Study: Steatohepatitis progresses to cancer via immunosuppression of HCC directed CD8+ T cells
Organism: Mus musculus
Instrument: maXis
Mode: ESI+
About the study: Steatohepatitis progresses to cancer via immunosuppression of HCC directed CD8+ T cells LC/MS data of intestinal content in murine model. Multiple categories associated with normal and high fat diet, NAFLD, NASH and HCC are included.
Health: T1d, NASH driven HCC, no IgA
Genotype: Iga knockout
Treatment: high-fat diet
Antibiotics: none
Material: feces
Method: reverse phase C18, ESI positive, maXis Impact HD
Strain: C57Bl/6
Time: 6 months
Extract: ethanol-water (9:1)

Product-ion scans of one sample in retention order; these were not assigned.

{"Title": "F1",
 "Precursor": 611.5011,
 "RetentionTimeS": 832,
 "mz": [163.1468, 217.1458, 263.1585, 264.1627, 270.9885, 310.3144, 330.2589, 370.2379, 379.1846, 468.3627, 469.3559, 511.4209, 512.4144, 582.4974, 608.4193, 609.3247, 609.4893, 611.4986],
 "intensity": [30, 32, 38, 29, 28, 26, 41, 74, 26, 36, 37, 30, 56, 29, 121, 33, 264, 999]}

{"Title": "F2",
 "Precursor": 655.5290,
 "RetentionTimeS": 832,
 "mz": [162.8999, 180.1089, 216.9353, 236.1424, 268.1237, 282.3123, 291.1864, 324.2072, 346.2449, 414.2731, 490.5629, 587.5239, 589.4641, 590.4185, 635.5135, 653.5114, 653.9688, 655.5323],
 "intensity": [26, 29, 29, 31, 22, 26, 25, 22, 83, 23, 27, 39, 87, 35, 28, 494, 54, 999]}

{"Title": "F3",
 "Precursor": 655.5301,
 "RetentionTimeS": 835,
 "mz": [166.0939, 223.1325, 247.1638, 258.0248, 275.1555, 289.1672, 331.2525, 346.2501, 347.2495, 353.2312, 461.1977, 486.7943, 586.5257, 587.5320, 589.4569, 652.4781, 653.5080, 655.5228],
 "intensity": [42, 33, 44, 34, 41, 57, 43, 47, 48, 33, 33, 36, 297, 76, 108, 42, 649, 999]}

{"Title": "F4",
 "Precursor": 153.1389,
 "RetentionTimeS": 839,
 "mz": [84.0834, 153.1395],
 "intensity": [55, 999]}

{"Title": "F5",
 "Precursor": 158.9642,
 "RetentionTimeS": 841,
 "mz": [90.9780, 158.9641],
 "intensity": [999, 57]}

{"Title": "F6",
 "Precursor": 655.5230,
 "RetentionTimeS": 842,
 "mz": [176.0656, 178.1311, 180.1222, 204.1349, 219.1297, 278.1845, 319.2345, 326.8783, 528.4442, 586.5018, 587.5166, 589.4559, 589.5679, 590.4584, 652.5157, 653.5192, 653.8751, 655.5312],
 "intensity": [35, 53, 36, 44, 33, 42, 46, 40, 37, 33, 33, 194, 35, 68, 36, 999, 50, 991]}

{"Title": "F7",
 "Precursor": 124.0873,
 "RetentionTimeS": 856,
 "mz": [83.0613, 107.0581, 124.0876],
 "intensity": [26, 14, 999]}

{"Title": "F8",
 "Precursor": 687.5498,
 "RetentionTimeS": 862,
 "mz": [163.0926, 179.1422, 223.1227, 255.1531, 263.1544, 293.2054, 345.2225, 565.3992, 565.4498, 587.4597, 621.4280, 633.4927, 681.0868, 684.5162, 684.5778, 685.4249, 685.5305, 687.5511],
 "intensity": [35, 30, 27, 30, 75, 28, 33, 32, 35, 24, 41, 40, 27, 30, 51, 85, 150, 999]}

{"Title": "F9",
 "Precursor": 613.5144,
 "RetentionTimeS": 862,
 "mz": [95.0461, 198.9588, 223.1263, 263.1579, 346.1675, 356.2358, 471.3795, 484.9360, 544.9911, 571.0257, 592.5608, 599.0899, 610.5496, 610.9480, 611.1917, 611.4977, 611.9091, 613.5142],
 "intensity": [42, 41, 83, 71, 50, 60, 46, 67, 44, 42, 55, 48, 53, 81, 51, 338, 66, 999]}

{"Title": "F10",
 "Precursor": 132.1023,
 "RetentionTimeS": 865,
 "mz": [86.0982, 90.0515, 96.9966, 98.0115, 106.0159, 121.9661, 123.9643, 132.1000],
 "intensity": [703, 54, 59, 76, 78, 206, 39, 999]}

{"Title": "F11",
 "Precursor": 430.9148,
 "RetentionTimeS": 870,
 "mz": [90.9784, 108.0581, 131.0911, 134.0133, 158.9625, 162.0478, 162.9934, 209.0841, 222.9666, 226.9483, 239.1082, 275.2022, 365.1629, 386.0045, 429.2294, 429.2859, 429.3258, 429.3758],
 "intensity": [539, 146, 92, 105, 309, 171, 109, 96, 142, 999, 134, 100, 105, 96, 125, 142, 280, 230]}

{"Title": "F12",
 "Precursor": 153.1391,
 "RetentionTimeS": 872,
 "mz": [135.0759, 153.1380],
 "intensity": [28, 999]}

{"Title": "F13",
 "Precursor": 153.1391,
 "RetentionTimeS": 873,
 "mz": [125.1049, 153.1390],
 "intensity": [40, 999]}

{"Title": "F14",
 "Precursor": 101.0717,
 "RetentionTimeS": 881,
 "mz": [79.9936, 85.0083, 88.0048, 89.0030, 90.0131, 93.9441, 98.0067, 101.0719],
 "intensity": [26, 48, 29, 185, 45, 38, 362, 999]}

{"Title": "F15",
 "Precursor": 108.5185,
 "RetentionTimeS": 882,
 "mz": [77.0008, 79.0008, 88.0054, 97.0104, 98.0150, 106.0108],
 "intensity": [204, 248, 343, 365, 999, 197]}

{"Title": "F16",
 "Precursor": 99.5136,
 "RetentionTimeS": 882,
 "mz": [74.9406, 79.0017, 87.0068, 87.8695, 88.0066, 89.0039, 92.9505, 97.0109, 98.0088],
 "intensity": [44, 39, 23, 34, 445, 89, 60, 999, 180]}

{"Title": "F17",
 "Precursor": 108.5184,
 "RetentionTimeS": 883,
 "mz": [79.0016, 87.0054, 88.0039, 89.9559, 95.0123, 96.0136, 97.0070, 97.9498, 98.0136, 101.0089, 106.0164],
 "intensity": [133, 155, 405, 139, 166, 233, 355, 128, 999, 105, 300]}

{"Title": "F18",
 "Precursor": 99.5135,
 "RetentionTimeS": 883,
 "mz": [74.9426, 79.0023, 87.0049, 88.0056, 89.0061, 93.0026, 96.0106, 97.0107, 98.0087],
 "intensity": [23, 128, 59, 469, 64, 30, 23, 999, 176]}

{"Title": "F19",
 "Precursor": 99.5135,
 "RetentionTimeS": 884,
 "mz": [74.9405, 78.0027, 79.0028, 79.0229, 87.0055, 88.0063, 89.0031, 90.9494, 94.0042, 96.0101, 96.9746, 97.0112, 98.0092],
 "intensity": [21, 56, 31, 26, 296, 371, 42, 46, 30, 161, 22, 999, 90]}

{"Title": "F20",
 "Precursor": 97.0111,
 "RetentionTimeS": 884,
 "mz": [77.9998, 87.0003, 97.0135],
 "intensity": [297, 864, 999]}

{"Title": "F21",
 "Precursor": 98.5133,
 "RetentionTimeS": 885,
 "mz": [79.0005, 86.0079, 87.0062, 88.0069, 90.9526, 95.0138, 96.0103, 97.0109],
 "intensity": [47, 86, 999, 28, 32, 63, 494, 136]}

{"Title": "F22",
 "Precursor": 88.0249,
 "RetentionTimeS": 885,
 "mz": [77.9996, 85.9801, 86.0081, 86.0290, 86.0631, 86.0937],
 "intensity": [207, 211, 999, 53, 81, 69]}

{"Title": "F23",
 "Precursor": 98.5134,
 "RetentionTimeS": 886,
 "mz": [78.0002, 86.0096, 87.0058, 88.0070, 90.9482, 95.0140, 96.0105, 97.0126],
 "intensity": [80, 97, 999, 27, 25, 56, 956, 70]}

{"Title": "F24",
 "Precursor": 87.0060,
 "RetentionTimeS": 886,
 "mz": [82.9982, 87.0050],
 "intensity": [364, 999]}

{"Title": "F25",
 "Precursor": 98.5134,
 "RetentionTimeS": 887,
 "mz": [78.0015, 82.9980, 86.0071, 87.0055, 88.0091, 90.9495, 95.0115, 96.0109, 97.0095],
 "intensity": [102, 25, 49, 999, 24, 65, 87, 872, 24]}

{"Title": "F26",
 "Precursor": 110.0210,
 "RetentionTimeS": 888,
 "mz": [78.0006, 86.0086, 87.0062, 88.0066, 90.9497, 95.0138, 96.0108, 97.0111, 98.0150, 99.0149, 99.9496, 105.0160, 106.0181, 108.0203, 110.0216],
 "intensity": [82, 87, 999, 25, 25, 61, 581, 30, 94, 395, 30, 62, 22, 38, 35]}

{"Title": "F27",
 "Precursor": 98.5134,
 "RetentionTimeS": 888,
 "mz": [78.0006, 86.0087, 87.0061, 88.0065, 90.9498, 95.0130, 96.0112, 97.0113],
 "intensity": [38, 115, 999, 24, 29, 81, 987, 39]}

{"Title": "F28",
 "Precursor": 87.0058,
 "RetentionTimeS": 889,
 "mz": [76.0536, 82.9839, 85.0090, 87.0044],
 "intensity": [197, 132, 221, 999]}

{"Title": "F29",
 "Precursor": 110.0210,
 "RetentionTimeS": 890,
 "mz": [78.0007, 86.0079, 87.0061, 95.0137, 96.0109, 97.0110, 98.0152, 99.0150, 99.9488, 105.0150, 106.0160, 107.0208, 108.0182, 110.0216],
 "intensity": [107, 89, 999, 33, 675, 43, 120, 434, 42, 88, 29, 23, 25, 30]}

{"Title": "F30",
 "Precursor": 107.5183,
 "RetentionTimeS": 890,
 "mz": [77.0037, 78.0250, 86.0080, 87.0051, 93.0195, 95.0130, 96.0089, 97.9542, 97.9941, 99.0973, 102.0276, 105.0151],
 "intensity": [66, 101, 777, 312, 232, 999, 114, 139, 104, 80, 121, 104]}

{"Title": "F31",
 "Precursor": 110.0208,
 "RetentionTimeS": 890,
 "mz": [78.0009, 86.0081, 87.0058, 90.9494, 95.0127, 96.0107, 97.0106, 98.0156, 99.0142, 99.9490, 105.0155, 107.0205, 108.0182, 110.0202],
 "intensity": [68, 91, 999, 36, 62, 572, 34, 94, 291, 34, 55, 20, 39, 31]}

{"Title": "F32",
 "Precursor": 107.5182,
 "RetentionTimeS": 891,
 "mz": [75.0117, 77.0052, 84.0168, 86.0083, 86.0800, 86.1086, 87.0064, 93.0230, 95.0142, 95.0306, 96.0100, 97.8599, 98.0135, 102.0267, 105.0158],
 "intensity": [66, 90, 202, 999, 81, 51, 169, 394, 415, 99, 99, 57, 135, 81, 42]}

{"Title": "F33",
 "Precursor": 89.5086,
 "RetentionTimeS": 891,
 "mz": [78.0010, 86.0079, 87.0059],
 "intensity": [82, 116, 999]}

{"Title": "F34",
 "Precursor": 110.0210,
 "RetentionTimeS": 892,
 "mz": [78.0016, 86.0075, 87.0057, 88.0048, 90.0102, 90.9488, 95.0123, 96.0107, 97.0114, 98.0159, 99.0144, 99.9483, 105.0155, 107.0175, 108.0193, 110.0227],
 "intensity": [90, 103, 999, 21, 21, 28, 63, 684, 35, 101, 339, 48, 74, 20, 22, 33]}

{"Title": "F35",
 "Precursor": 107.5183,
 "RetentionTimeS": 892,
 "mz": [77.0033, 77.8897, 78.0061, 86.0079, 86.0302, 87.0063, 88.9535, 90.9519, 93.0223, 95.0130, 97.9549, 98.0165, 99.0138, 99.9525, 100.8944, 103.0290, 104.0176],
 "intensity": [112, 173, 158, 999, 153, 352, 102, 122, 367, 617, 112, 566, 214, 102, 66, 112, 163]}

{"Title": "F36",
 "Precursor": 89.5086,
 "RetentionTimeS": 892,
 "mz": [78.0011, 86.0083, 87.0060],
 "intensity": [70, 113, 999]}

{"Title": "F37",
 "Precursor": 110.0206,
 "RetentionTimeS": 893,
 "mz": [78.0004, 86.0075, 87.0060, 90.9485, 95.0120, 96.0109, 97.0114, 98.0160, 99.0144, 99.9480, 104.0193, 105.0161, 108.0182, 110.0215],
 "intensity": [124, 76, 999, 30, 57, 782, 36, 144, 445, 29, 25, 90, 48, 43]}

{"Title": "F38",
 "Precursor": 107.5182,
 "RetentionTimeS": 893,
 "mz": [80.9428, 86.0067, 87.0038, 88.9520, 89.0120, 90.9516, 93.0222, 95.0125, 96.0088, 97.0301, 97.9510, 98.0189, 102.0298, 104.0112, 105.0115],
 "intensity": [101, 522, 191, 135, 107, 129, 825, 999, 185, 213, 180, 326, 152, 152, 281]}

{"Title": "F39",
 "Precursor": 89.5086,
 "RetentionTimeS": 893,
 "mz": [78.0008, 86.0077, 87.0060],
 "intensity": [58, 93, 999]}

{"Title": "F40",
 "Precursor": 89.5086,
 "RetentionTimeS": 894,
 "mz": [78.0010, 86.0082, 87.0056],
 "intensity": [57, 120, 999]}

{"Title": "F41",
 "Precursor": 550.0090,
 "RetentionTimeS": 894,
 "mz": [74.9355, 115.9595, 133.9705, 151.9820, 246.9204, 321.9249, 453.9551, 526.0001, 526.4982, 526.9911, 527.4957, 528.0023, 528.9871, 536.9951, 537.4923, 537.9955, 538.4954, 538.9958],
 "intensity": [40, 186, 172, 33, 28, 26, 34, 38, 67, 999, 211, 36, 34, 85, 33, 30, 67, 44]}

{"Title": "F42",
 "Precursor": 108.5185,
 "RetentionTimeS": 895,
 "mz": [77.0026, 78.0016, 82.9990, 86.0080, 87.0058, 95.0129, 96.0106, 98.0161, 99.0148, 99.9495, 105.0143],
 "intensity": [34, 140, 32, 194, 999, 88, 797, 33, 52, 24, 59]}

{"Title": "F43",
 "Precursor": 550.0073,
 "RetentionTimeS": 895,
 "mz": [115.9603, 119.9570, 133.9715, 151.9822, 185.9494, 247.9313, 321.9280, 470.9904, 525.9890, 526.4953, 526.9901, 527.1387, 527.4937, 528.0028, 528.4981, 536.9937, 538.4983, 539.5034],
 "intensity": [264, 25, 65, 33, 31, 56, 39, 46, 104, 39, 999, 26, 222, 33, 40, 64, 102, 27]}

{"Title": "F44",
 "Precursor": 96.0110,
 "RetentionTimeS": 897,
 "mz": [77.0030, 78.0022, 86.0077, 87.0061, 88.9520, 90.9499, 96.0113],
 "intensity": [49, 36, 185, 999, 21, 44, 564]}

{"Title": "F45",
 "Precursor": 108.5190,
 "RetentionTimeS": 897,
 "mz": [78.0014, 86.0090, 87.0061, 88.0058, 90.9496, 93.0216, 95.0121, 96.0109, 97.0103, 99.9497, 105.0150],
 "intensity": [81, 103, 999, 24, 102, 37, 65, 470, 36, 230, 29]}

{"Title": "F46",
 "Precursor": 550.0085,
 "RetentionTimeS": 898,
 "mz": [115.9612, 133.9702, 175.9930, 287.9968, 426.7482, 442.2870, 485.1447, 517.9883, 525.9824, 526.5020, 526.9926, 527.4963, 538.5034, 539.0002, 539.5026, 540.0047, 540.4989, 541.0036],
 "intensity": [207, 101, 42, 38, 38, 38, 38, 58, 52, 49, 999, 295, 639, 135, 188, 39, 61, 45]}

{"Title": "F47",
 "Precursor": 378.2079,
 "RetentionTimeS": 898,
 "mz": [165.0000, 166.0406, 180.0044, 266.9105, 282.8156, 295.1956, 335.1638, 336.1819, 337.1791, 338.1835, 339.1664, 339.2173, 343.3604, 345.0328, 353.1765, 354.8722, 355.1909, 356.1978],
 "intensity": [39, 39, 51, 46, 41, 44, 331, 88, 204, 90, 38, 42, 42, 39, 100, 40, 999, 148]}

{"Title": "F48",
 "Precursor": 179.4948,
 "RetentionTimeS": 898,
 "mz": [94.0131, 95.9749, 96.9415, 97.9712, 99.9402, 111.9695, 113.9639, 118.9425, 126.8948, 129.9807, 131.9740, 135.1197, 139.9662, 141.9572, 155.9736, 157.9757, 159.9712, 160.9674],
 "intensity": [137, 216, 171, 786, 144, 201, 999, 437, 140, 273, 346, 144, 334, 224, 258, 452, 369, 148]}

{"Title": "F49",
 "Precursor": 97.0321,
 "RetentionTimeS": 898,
 "mz": [78.0005, 86.0089, 87.0062, 88.0093, 90.9495, 95.0146],
 "intensity": [110, 65, 999, 25, 91, 40]}

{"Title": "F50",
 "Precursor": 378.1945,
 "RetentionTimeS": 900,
 "mz": [93.0716, 100.9784, 110.9773, 138.9811, 158.0869, 166.0091, 195.1378, 204.0477, 211.1390, 301.9068, 335.1665, 336.1677, 337.1802, 353.1866, 354.1803, 355.1931, 356.1891, 357.1949],
 "intensity": [82, 84, 108, 101, 84, 80, 77, 80, 89, 84, 666, 122, 312, 188, 98, 999, 134, 103]}

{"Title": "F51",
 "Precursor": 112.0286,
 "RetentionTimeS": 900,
 "mz": [78.0014, 87.0061, 88.0059, 90.9490, 96.0108, 97.0114, 98.0087, 99.0147, 99.9495, 100.9445, 106.0165, 110.0185],
 "intensity": [109, 999, 98, 99, 502, 148, 26, 144, 76, 33, 57, 28]}

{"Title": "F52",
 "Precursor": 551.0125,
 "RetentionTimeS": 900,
 "mz": [113.9660, 115.9587, 133.9720, 184.9523, 295.0868, 526.4429, 526.9272, 526.9965, 527.4952, 527.9888, 528.5215, 537.5181, 538.0015, 538.4984, 538.9985, 539.5034, 540.4830, 541.0092],
 "intensity": [97, 239, 137, 100, 63, 68, 70, 999, 172, 72, 57, 90, 81, 470, 120, 228, 57, 110]}

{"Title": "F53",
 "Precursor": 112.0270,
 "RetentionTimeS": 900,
 "mz": [78.0014, 79.0016, 81.9393, 87.0064, 88.0069, 89.0036, 90.9495, 96.0116, 97.0121, 98.0086, 99.0146, 99.9491, 100.9464, 106.0156, 107.0147, 108.9595],
 "intensity": [81, 25, 40, 999, 126, 20, 223, 372, 208, 23, 95, 239, 20, 86, 40, 27]}
